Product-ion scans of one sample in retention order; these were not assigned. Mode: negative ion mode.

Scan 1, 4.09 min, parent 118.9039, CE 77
(58.895, 25); (100.926, 100)

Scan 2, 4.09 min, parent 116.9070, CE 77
(73.029, 11); (99.926, 100); (100.926, 11)

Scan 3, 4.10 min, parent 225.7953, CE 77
(83.050, 4); (123.902, 24); (125.900, 100); (127.897, 26); (225.795, 6)

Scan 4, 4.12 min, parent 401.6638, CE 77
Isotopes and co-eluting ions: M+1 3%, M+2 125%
(114.936, 8); (155.144, 6); (201.149, 100)

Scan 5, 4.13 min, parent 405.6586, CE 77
(114.936, 16); (116.934, 15); (155.144, 7); (156.148, 6); (201.149, 100); (202.153, 97); (203.155, 12); (205.867, 10); (214.833, 6); (216.830, 4)

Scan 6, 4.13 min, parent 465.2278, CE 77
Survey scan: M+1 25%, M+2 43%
(62.930, 5); (64.946, 25); (78.959, 85); (92.067, 16); (94.920, 6); (95.928, 14); (96.960, 7); (140.011, 7); (151.112, 5); (199.134, 100); (200.137, 15); (201.149, 13); (215.049, 10); (217.066, 75); (218.068, 8); (219.081, 15); (261.056, 50); (263.072, 27); (264.074, 5)

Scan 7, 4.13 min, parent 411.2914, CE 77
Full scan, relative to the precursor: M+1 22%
(57.976, 7); (61.999, 5); (79.957, 64); (92.066, 24); (99.986, 10); (103.114, 6); (114.936, 10); (166.054, 30); (186.952, 5); (201.149, 100); (202.152, 12); (227.145, 45); (228.150, 6); (411.293, 7)

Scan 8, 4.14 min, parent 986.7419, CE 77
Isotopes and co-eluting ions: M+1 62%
(78.959, 23); (155.144, 9); (201.149, 100); (202.153, 10); (281.248, 68); (282.251, 11)

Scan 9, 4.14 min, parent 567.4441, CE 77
(78.959, 23); (92.066, 6); (114.936, 100); (116.934, 22); (117.036, 13); (123.902, 12); (125.900, 6); (201.149, 12); (203.869, 27); (205.867, 19); (212.834, 16); (214.832, 17); (283.264, 19); (284.267, 5); (301.182, 12); (303.766, 6)

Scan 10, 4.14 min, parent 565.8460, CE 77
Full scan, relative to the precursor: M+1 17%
(78.959, 11); (92.067, 15); (114.936, 100); (116.040, 8); (116.934, 5); (117.036, 9); (123.902, 16); (201.149, 14); (203.868, 33); (212.834, 27); (283.264, 21); (300.186, 8); (301.182, 10); (301.767, 5)

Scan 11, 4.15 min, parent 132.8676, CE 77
(132.868, 100)

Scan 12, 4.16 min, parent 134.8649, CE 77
(134.865, 100); (134.886, 1)

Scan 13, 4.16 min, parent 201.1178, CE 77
(155.144, 100); (156.147, 10); (183.139, 35); (184.143, 6); (199.133, 14)

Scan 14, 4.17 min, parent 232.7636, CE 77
(132.868, 76); (134.865, 100)

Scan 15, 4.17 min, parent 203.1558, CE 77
(69.050, 8); (72.921, 7); (87.920, 7); (88.034, 7); (92.067, 13); (99.064, 7); (105.936, 14); (123.902, 32); (155.144, 14); (156.147, 93); (184.143, 38); (200.137, 14); (203.154, 100)

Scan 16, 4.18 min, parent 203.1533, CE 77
(92.064, 7); (92.069, 10); (123.902, 26); (155.144, 17); (156.147, 77); (157.150, 8); (184.142, 25); (203.154, 100)

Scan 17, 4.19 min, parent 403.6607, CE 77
(114.936, 7); (155.144, 6); (201.149, 100); (202.153, 15)

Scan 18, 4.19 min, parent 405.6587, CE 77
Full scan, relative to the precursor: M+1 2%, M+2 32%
(92.066, 6); (114.936, 36); (116.934, 36); (125.900, 8); (155.144, 6); (156.148, 5); (201.149, 100); (202.153, 100); (203.155, 15); (205.867, 19); (207.865, 8); (214.832, 14); (216.831, 11)

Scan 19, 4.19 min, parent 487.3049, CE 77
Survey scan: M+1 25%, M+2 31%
(60.993, 100); (65.995, 5); (67.990, 5); (78.959, 11); (92.067, 26); (114.936, 52); (116.934, 6); (123.902, 10); (130.931, 11); (132.929, 12); (203.868, 18); (212.834, 11); (260.044, 6); (281.248, 60); (282.251, 15); (283.263, 13); (297.316, 6); (464.137, 6)

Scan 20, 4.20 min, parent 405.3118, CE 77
(114.936, 35); (116.934, 36); (125.899, 11); (155.144, 5); (156.147, 5); (201.149, 100); (202.153, 98); (203.155, 13); (203.869, 6); (205.867, 17); (207.865, 7); (214.832, 12); (216.830, 11)

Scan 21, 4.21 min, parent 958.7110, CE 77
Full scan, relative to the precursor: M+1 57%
(78.959, 20); (92.069, 12); (155.144, 7); (201.149, 100); (202.153, 8); (253.217, 28); (255.232, 7); (279.232, 5); (281.248, 27)

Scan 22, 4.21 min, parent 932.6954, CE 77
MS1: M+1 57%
(78.959, 26); (92.066, 7); (155.144, 9); (168.042, 4); (201.149, 100); (202.153, 11); (227.201, 7); (253.217, 30); (255.233, 20); (281.248, 7)

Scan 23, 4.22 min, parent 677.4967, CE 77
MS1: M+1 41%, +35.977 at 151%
(65.014, 46); (78.959, 64); (81.034, 100); (83.050, 94); (114.936, 60); (116.934, 57); (117.084, 54); (225.159, 89); (302.870, 61); (342.342, 58); (451.329, 66); (580.781, 72)

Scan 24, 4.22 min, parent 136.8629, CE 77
(136.863, 100)

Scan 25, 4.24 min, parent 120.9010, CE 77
(52.977, 27); (92.067, 96); (120.900, 100)

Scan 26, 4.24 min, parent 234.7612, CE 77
(132.868, 21); (134.865, 100); (136.862, 50)

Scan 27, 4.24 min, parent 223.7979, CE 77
(83.050, 5); (123.902, 98); (125.899, 100); (223.798, 5)

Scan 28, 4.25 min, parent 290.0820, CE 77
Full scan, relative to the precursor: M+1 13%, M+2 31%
(74.007, 8); (89.941, 100); (219.081, 6)

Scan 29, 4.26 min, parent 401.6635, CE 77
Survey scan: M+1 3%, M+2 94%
(114.936, 30); (116.934, 7); (123.902, 6); (155.144, 5); (201.149, 100); (203.868, 11); (205.867, 6); (212.835, 8); (214.832, 8); (283.264, 8)

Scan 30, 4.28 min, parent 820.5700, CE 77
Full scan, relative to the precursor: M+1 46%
(78.959, 100); (125.001, 13); (152.996, 5); (255.232, 26); (256.236, 5); (281.248, 29); (282.252, 8)

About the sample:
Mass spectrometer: Thermo Q Exactive Orbitrap
Study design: Ovarian cancer cell lines OVCAR-5 and CaOV3 and their carboplatin-resistant derivatives were compared by untargeted metabolomics to find features of chemoresistance. Media-only controls, extraction blanks and pooled QCs were also run.
Sample: method: MS/MS negative mode; run type: pooled QC; material: Cultured cells; chromatography: HILIC; SeQuant ZIC-pHILIC (150 x 4.2 mm, 5 um)
Project: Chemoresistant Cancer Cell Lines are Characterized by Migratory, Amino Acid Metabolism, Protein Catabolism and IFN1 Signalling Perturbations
